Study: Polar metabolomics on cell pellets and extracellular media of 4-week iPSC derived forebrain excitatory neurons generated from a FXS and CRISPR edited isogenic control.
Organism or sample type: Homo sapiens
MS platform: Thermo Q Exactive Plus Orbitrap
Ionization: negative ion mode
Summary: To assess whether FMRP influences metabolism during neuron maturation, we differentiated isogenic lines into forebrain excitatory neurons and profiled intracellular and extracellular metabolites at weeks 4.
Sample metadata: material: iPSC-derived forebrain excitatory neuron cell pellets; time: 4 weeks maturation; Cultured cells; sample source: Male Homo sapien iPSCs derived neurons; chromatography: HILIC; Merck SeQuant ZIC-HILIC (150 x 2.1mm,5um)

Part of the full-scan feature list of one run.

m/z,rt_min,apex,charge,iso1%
161.035,16.08,1.9e5,-,-
208.072,16.08,1.9e5,-,-
204.052,16.08,1.8e5,-,-
106.044,16.08,1.8e5,-,-
106.048,16.08,1.8e5,-,-
190.081,16.08,1.8e5,-,-
154.025,16.08,1.8e5,-,-
268.096,16.08,1.7e5,-,-
192.052,16.08,1.7e5,-,-
106.016,16.08,1.7e5,-,-
117.020,16.11,9.9e5,-,-
214.073,16.11,8.9e5,-,-
188.057,16.11,7.8e5,-,-
176.046,16.11,7.5e5,-,-
205.073,16.11,7.3e5,-,-
135.030,16.11,7.1e5,-,-
203.057,16.11,6.3e5,-,-
200.057,16.11,6.2e5,-,-
149.035,16.11,5.7e5,-,-
162.030,16.11,5.4e5,-,-
217.073,16.11,5.0e5,-,-
190.062,16.11,4.9e5,-,-
156.056,16.11,4.9e5,-,-
185.046,16.11,4.8e5,-,-
172.051,16.11,4.6e5,-,-
155.035,16.11,4.6e5,-,-
200.094,16.11,4.5e5,-,-
211.073,16.11,4.2e5,-,-
176.082,16.11,4.2e5,-,-
212.094,16.11,3.9e5,-,-
192.077,16.11,3.4e5,-,-
170.046,16.11,3.2e5,-,-
212.057,16.11,3.1e5,-,-
182.047,16.11,2.8e5,-,-
215.057,16.11,2.8e5,-,-
181.072,16.11,2.6e5,-,-
163.050,16.11,2.6e5,-,-
95.060,16.11,2.4e5,-,-
192.089,16.11,2.3e5,-,-
216.052,16.11,2.2e5,-,-
